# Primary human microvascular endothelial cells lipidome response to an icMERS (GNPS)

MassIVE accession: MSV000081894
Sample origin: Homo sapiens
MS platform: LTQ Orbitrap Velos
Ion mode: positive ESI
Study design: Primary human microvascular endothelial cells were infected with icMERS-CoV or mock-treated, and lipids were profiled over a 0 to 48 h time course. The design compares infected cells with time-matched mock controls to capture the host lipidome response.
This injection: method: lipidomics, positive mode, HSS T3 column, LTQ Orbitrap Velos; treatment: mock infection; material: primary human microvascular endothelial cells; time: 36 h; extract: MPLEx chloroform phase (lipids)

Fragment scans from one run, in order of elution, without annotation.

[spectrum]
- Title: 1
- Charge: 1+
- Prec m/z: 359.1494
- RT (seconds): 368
# peak_mz;Relative intensity
303.190;41
302.187;82
275.178;3
105.033;8
91.054;100

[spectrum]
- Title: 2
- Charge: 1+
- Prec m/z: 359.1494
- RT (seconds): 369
# peak_mz;Relative intensity
342.154;3
341.117;44
303.193;55
302.146;72
267.039;52
251.078;100
249.020;32
237.205;2
231.104;10
219.076;7
201.035;4
195.172;4
145.113;18
129.099;2
127.018;26
123.066;2
110.991;2
109.054;3
105.023;7
97.017;11
91.025;29
85.043;2

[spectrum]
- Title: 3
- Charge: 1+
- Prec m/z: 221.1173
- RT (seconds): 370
# peak_mz;Relative intensity
221.118;100
203.143;1
203.107;12
193.123;12
193.086;8
179.107;14
175.112;6
175.076;2
165.092;1
165.055;26
163.112;3
161.133;1
161.097;2
151.112;2
151.074;2
149.060;6
147.081;2
137.060;7
135.081;1
133.101;2
125.060;1
99.044;36

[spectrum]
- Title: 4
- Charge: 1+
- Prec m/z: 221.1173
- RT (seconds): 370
# peak_mz;Relative intensity
203.145;51
193.187;9
179.108;8
177.101;4
175.173;4
165.056;43
163.100;9
161.186;5
151.178;4
149.125;7
135.032;2
123.152;3
121.134;3
99.041;100

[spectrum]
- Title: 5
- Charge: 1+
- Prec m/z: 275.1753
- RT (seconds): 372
# peak_mz;Relative intensity
258.202;15
257.172;79
247.236;15
239.245;4
233.192;12
231.229;8
229.138;18
219.100;100
218.261;4
217.084;13
215.174;11
205.143;6
201.182;6
191.212;7
189.213;6
187.064;4
175.149;5
169.044;7
165.164;3
153.105;23
149.068;13
137.136;4

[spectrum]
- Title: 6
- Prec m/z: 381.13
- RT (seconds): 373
# peak_mz;Relative intensity
364.169;18
363.264;100
345.298;18
336.232;55
335.227;73
334.132;13
323.319;15
321.234;40
311.326;32
310.217;94
309.252;43
307.279;19
293.184;24
279.271;14
267.221;23
266.269;30
265.171;30
263.172;12
237.121;14
223.249;12
209.071;14
195.096;12

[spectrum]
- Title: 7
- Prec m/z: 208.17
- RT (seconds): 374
# peak_mz;Relative intensity
208.169;100
190.158;5
190.094;5
180.175;24
163.148;2
163.112;2
162.100;2
152.078;2
150.100;3
138.128;3
135.116;1
126.092;2
125.072;2
125.035;1
124.112;5
121.102;1
110.096;2
107.085;2
96.081;2
95.085;1
94.859;1

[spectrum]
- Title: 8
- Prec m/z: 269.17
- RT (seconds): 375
# peak_mz;Relative intensity
254.208;7
252.248;3
251.194;100
241.257;3
237.096;14
233.184;25
227.214;5
225.189;2
223.116;13
213.127;5
211.206;7
209.142;9
205.142;3
195.169;24
191.149;4
181.127;3
163.197;3
151.170;3
137.169;5
135.080;3
127.116;7
123.119;23

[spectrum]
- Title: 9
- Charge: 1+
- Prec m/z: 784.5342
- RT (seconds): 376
# peak_mz;Relative intensity
767.510;26
766.686;12
755.677;3
754.838;14
753.419;6
749.542;17
748.918;3
742.033;3
731.642;3
726.542;3
724.315;3
723.497;3
697.547;4
687.230;3
668.439;3
599.631;4
409.339;100
398.257;3
393.360;9
383.456;3
375.370;3
199.174;6

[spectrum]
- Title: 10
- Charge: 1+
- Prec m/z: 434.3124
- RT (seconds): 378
# peak_mz;Relative intensity
417.307;23
416.406;35
415.466;5
399.263;10
398.338;7
389.299;50
388.230;16
387.134;7
383.360;7
376.308;100
373.853;9
371.359;4
350.269;6
337.303;5
333.301;8
167.204;3
157.099;8
127.138;3
123.042;6
121.102;4
113.091;7
99.125;4

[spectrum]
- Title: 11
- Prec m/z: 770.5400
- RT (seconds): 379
# peak_mz;Relative intensity
753.456;100
752.525;23
735.521;14
734.471;12
726.402;6
725.341;15
717.800;6
712.357;11
709.467;6
699.104;5
691.587;5
633.328;8
617.968;10
398.223;18
395.323;39
394.347;40
393.377;20
392.483;8
378.290;7
219.135;5
215.060;6
172.131;5

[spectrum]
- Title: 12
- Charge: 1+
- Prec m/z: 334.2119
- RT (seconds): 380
# peak_mz;Relative intensity
317.253;16
316.208;100
306.257;9
302.227;3
293.308;4
292.221;6
289.055;3
280.347;4
278.239;3
276.276;5
264.189;3
260.199;10
251.155;22
250.219;33
215.123;3
171.187;5
167.122;5
149.051;3
123.151;5
113.091;4
111.125;3
97.040;6

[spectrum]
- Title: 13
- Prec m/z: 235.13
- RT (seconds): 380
# peak_mz;Relative intensity
235.133;63
217.159;6
217.123;54
217.086;21
216.139;4
189.128;24
189.091;12
179.107;5
179.070;17
177.128;4
175.112;9
167.071;22
165.091;6
161.096;8
151.075;4
149.060;22
147.081;4
135.081;6
123.081;6
119.049;5
113.060;100
95.049;8

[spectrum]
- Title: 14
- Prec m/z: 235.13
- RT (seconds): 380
# peak_mz;Relative intensity
218.019;2
217.143;100
207.244;4
193.187;10
191.242;2
189.165;9
179.151;11
177.168;4
167.096;27
165.144;3
161.146;3
151.200;2
149.097;3
135.155;5
123.115;3
119.059;3
113.078;61

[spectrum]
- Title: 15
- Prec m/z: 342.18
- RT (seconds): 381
# peak_mz;Relative intensity
325.168;93
324.214;100
310.372;14
307.211;42
306.219;15
297.189;81
296.251;14
286.191;24
284.295;11
282.291;21
279.291;30
272.190;19
271.189;13
258.187;18
236.064;40
235.169;17
220.169;68
219.083;55
179.101;10
111.089;11
92.007;22
91.028;59

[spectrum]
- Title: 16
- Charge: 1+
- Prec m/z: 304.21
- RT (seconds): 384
# peak_mz;Relative intensity
287.149;100
286.226;87
277.180;31
276.165;15
269.131;39
251.151;23
248.095;12
237.218;15
227.240;8
219.210;9
211.092;69
185.175;12
169.103;42
151.156;10
141.172;14
139.053;8
127.047;13
123.151;10
113.068;20
109.148;8
99.082;14
97.096;24

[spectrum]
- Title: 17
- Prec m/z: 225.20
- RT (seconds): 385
# peak_mz;Relative intensity
208.149;8
207.195;45
197.096;2
193.094;3
189.166;11
183.115;2
179.168;6
169.218;3
167.126;10
155.104;100
151.174;4
149.127;6
138.136;4
137.106;3
113.148;2
99.129;3

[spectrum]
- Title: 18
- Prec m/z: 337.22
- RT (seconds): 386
# peak_mz;Relative intensity
320.179;21
319.206;100
309.322;3
301.191;13
292.331;7
291.254;5
279.230;14
277.165;14
267.250;3
263.183;8
253.205;8
249.209;4
235.224;5
225.157;3
223.195;3
221.020;4
219.166;4
209.195;4
195.131;3
165.190;4
151.131;4
123.084;7

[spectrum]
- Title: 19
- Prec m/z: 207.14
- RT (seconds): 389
# peak_mz;Relative intensity
189.178;100
179.090;15
165.159;18
163.193;14
162.084;2
161.088;18
149.069;55
147.163;7
119.144;5
109.149;11
57.035;10

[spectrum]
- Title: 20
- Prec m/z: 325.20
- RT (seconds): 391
# peak_mz;Relative intensity
308.133;6
307.198;100
293.171;18
289.178;12
283.136;6
280.172;4
279.133;22
269.093;7
267.149;17
265.122;11
261.213;5
251.264;10
237.091;8
195.122;5
181.181;5
179.108;8
149.188;4
141.176;4
138.967;5
137.080;12
127.051;6
123.099;15

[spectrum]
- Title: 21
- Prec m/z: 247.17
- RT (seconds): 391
# peak_mz;Relative intensity
247.169;100
229.159;10
229.123;6
219.138;5
205.159;2
205.123;2
203.144;2
201.128;12
191.107;17
189.128;5
189.091;4
187.112;4
177.091;4
175.112;3
173.097;4
163.112;3
149.096;4
149.060;15
147.081;2
135.081;5
125.096;2
125.060;2

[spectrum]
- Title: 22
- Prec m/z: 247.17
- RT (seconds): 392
# peak_mz;Relative intensity
229.874;4
229.183;100
219.156;40
205.143;16
203.222;12
201.160;29
191.140;49
189.120;28
187.116;10
177.102;9
175.173;6
173.151;11
163.112;4
151.179;3
149.056;18
135.124;9
125.086;7
124.133;3
119.094;2

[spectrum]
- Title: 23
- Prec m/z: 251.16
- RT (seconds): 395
# peak_mz;Relative intensity
233.169;100
223.199;5
215.134;13
209.166;12
205.165;13
195.204;8
193.145;8
191.168;12
181.145;4
179.135;3
177.169;8
175.065;10
173.226;3
167.179;4
159.208;3
151.144;5
149.095;8
137.122;3
129.054;4
123.106;33
121.104;3
109.135;4

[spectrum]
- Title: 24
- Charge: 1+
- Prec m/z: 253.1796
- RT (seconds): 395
# peak_mz;Relative intensity
253.178;100
235.170;27
221.118;13
217.159;25
195.138;7
195.101;8
193.159;17
193.122;7
177.128;14
175.148;7
164.083;16
149.133;10
149.060;14
137.096;9
135.081;7
125.096;10
123.117;6
123.081;8
121.102;7
113.060;7
109.101;10
107.085;6

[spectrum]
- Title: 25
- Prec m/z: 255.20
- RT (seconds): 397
# peak_mz;Relative intensity
238.168;11
237.210;100
227.203;4
223.100;2
219.147;11
209.246;10
199.214;3
197.108;3
196.183;3
195.133;21
194.220;4
191.210;5
183.109;2
181.206;4
154.060;3
140.178;2
139.132;2
137.127;3
123.123;3
113.075;5

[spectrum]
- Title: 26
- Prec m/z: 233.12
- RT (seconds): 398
# peak_mz;Relative intensity
216.109;4
215.129;100
205.153;57
204.214;2
191.095;19
189.205;12
187.095;26
177.208;14
175.155;16
173.135;7
169.174;3
163.205;9
161.093;5
149.081;25
135.121;16
119.049;3
111.047;36
109.113;4

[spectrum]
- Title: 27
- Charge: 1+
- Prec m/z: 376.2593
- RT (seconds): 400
# peak_mz;Relative intensity
359.302;17
358.284;84
303.063;6
302.262;55
294.082;6
293.171;100
210.207;5
209.188;11

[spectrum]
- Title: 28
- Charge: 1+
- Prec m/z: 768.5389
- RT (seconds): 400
# peak_mz;Relative intensity
751.561;35
750.790;20
723.602;5
715.450;6
709.223;4
622.685;4
475.332;6
469.513;4
459.367;3
457.322;8
434.171;4
398.416;6
393.230;100
392.255;70
391.310;5
377.319;11
376.418;49
375.742;7
374.289;9
337.254;3
308.329;3
292.296;9

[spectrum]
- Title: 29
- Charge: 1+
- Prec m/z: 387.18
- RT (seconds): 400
# peak_mz;Relative intensity
369.288;3
331.125;47
281.079;39
265.112;8
263.040;12
245.077;3
233.078;5
203.084;2
145.000;4
127.011;16
119.006;6
109.105;2
105.036;100
97.018;4

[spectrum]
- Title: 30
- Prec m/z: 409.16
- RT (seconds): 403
# peak_mz;Relative intensity
392.954;4
392.280;100
391.302;13
390.381;4
364.352;2
363.319;2
361.338;2
360.264;3
351.309;2
349.259;5
335.217;3
333.250;3
332.408;7
309.247;4
308.290;2
293.250;13
292.230;25
277.288;3
